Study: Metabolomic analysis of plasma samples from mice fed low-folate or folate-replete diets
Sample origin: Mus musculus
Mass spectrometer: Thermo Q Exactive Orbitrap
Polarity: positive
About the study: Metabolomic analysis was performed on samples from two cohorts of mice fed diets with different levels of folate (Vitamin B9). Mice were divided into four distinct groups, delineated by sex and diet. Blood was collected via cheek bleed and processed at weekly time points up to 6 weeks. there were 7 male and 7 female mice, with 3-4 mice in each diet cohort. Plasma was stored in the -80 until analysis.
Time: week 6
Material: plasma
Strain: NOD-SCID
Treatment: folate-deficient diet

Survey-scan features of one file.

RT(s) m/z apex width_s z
298 120.076 7.4e5 8 -
298 212.085 4.5e5 72 -
298 166.029 4.4e5 18 -
298 87.399 3.1e5 13 -
298 129.111 3.0e5 5 -
298 129.066 2.4e5 7 -
298 120.075 2.3e5 14 -
298 244.064 1.9e5 27 -
298 120.072 1.7e5 18 -
298 148.076 1.6e5 11 -
298 416.028 1.3e5 45 -
298 252.049 1.2e5 13 -
299 120.084 8.6e5 12 -
299 152.047 6.1e5 26 -
299 120.046 4.7e5 15 -
299 207.113 4.7e5 18 -
299 91.054 4.0e5 18 -
299 121.078 3.9e5 20 -
299 237.105 3.2e5 43 -
299 129.109 3.1e5 19 -
299 404.218 2.5e5 25 -
299 833.587 2.5e5 21 -
299 176.120 2.4e5 19 -
299 84.396 2.2e5 19 -
299 176.051 1.8e5 19 -
299 413.122 1.5e5 12 -
299 251.000 1.5e5 9 -
299 166.107 1.5e5 17 -
299 113.035 1.5e5 20 -
299 101.071 1.2e5 12 -
299 87.175 1.1e5 14 -
300 883.109 7.8e5 14 -
300 190.086 6.5e5 18 -
300 883.442 5.4e5 21 -
300 338.144 4.3e5 28 -
300 129.110 4.0e5 15 -
300 176.121 3.8e5 18 -
300 176.105 3.1e5 12 -
300 933.959 2.9e5 26 -
300 886.450 2.6e5 20 -
